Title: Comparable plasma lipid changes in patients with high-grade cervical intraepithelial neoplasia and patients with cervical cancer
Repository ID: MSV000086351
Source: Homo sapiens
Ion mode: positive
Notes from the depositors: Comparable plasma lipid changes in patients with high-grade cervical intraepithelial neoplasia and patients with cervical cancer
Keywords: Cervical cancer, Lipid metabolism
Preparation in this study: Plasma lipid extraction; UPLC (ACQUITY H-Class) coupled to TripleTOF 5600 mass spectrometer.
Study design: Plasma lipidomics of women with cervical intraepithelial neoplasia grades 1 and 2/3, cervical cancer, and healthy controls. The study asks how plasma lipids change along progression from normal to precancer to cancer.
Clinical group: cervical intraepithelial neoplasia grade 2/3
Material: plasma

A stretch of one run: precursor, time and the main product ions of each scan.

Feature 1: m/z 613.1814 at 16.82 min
ions = [(569.2643,15),(613.1788,100),(613.1859,85)]

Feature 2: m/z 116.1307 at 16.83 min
ions = [(72.0831,6),(74.0979,100)]

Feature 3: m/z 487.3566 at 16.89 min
ions = [(429.2704,73),(429.2879,34),(487.3587,100)]

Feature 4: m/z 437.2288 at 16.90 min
ions = [(180.0191,10),(181.0195,10),(377.1111,15),(437.2288,100)]

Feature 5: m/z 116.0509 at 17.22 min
ions = [(72.0819,5),(74.0991,100)]

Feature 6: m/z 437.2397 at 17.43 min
ions = [(181.0233,19),(377.1165,11),(377.1358,16),(377.1906,11),(437.2405,100)]

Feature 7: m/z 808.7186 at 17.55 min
ions = [(808.4601,17),(808.5606,24),(808.6048,41),(808.6691,24),(808.7133,47),(808.7293,100),(808.7374,71),(808.7534,41),(808.8177,24),(809.1432,29)]

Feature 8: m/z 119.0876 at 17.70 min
ions = [(60.0454,20),(60.0520,15),(87.0975,15),(87.1015,15),(91.0510,25),(91.0537,25),(91.0578,40),(91.0632,30),(119.0842,100),(119.0888,50)]

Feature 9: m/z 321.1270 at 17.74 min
ions = [(263.0107,4),(321.1260,57),(321.1310,100)]

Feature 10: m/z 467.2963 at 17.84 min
ions = [(409.2407,9),(409.2550,14),(467.2921,100),(467.3012,62)]

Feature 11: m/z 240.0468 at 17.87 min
ions = [(127.0900,20),(138.0007,30),(179.0234,20),(179.0290,30),(180.0210,40),(180.0286,75),(180.9777,40),(181.9903,30),(240.0463,80),(240.0507,100)]

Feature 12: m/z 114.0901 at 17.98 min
ions = [(55.0310,4),(68.0506,4),(68.0576,4),(69.0742,4),(72.0579,4),(72.0783,4),(78.0396,4),(96.0813,8),(97.0755,8),(114.0912,100)]

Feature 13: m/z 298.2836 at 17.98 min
ions = [(59.0609,5),(248.2362,10),(248.2451,21),(263.1892,5),(264.9686,5),(265.2585,5),(266.2466,21),(266.2581,26),(298.2792,58),(298.2841,100)]

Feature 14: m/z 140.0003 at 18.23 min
ions = [(54.9850,4),(58.0642,8),(98.0722,9),(98.9725,48),(98.9753,100),(98.9823,26),(99.0906,8),(99.0976,8),(139.9981,22),(140.0015,26)]

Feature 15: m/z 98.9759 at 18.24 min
ions = [(54.9829,4),(54.9882,19),(54.9955,15),(58.0696,15),(80.9737,11),(80.9775,15),(98.9739,100),(98.9767,57)]

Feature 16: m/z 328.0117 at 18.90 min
ions = [(98.9823,32),(174.9878,48),(311.1333,48),(311.2604,48),(328.0115,100)]

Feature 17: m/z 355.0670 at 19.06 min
ions = [(59.0578,33),(59.0632,67),(59.0686,67),(176.1392,67),(355.0654,100)]

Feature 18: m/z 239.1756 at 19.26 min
ions = [(84.0809,33),(89.0560,33),(89.0627,51),(133.0859,100),(154.0891,33),(177.1040,33),(197.0975,67),(197.1094,33),(222.1893,16)]

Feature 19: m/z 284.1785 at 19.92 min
ions = [(88.1131,30),(239.1404,50),(239.1469,80),(239.1513,80),(242.1453,40),(267.1738,50),(284.1746,100),(284.1794,70)]
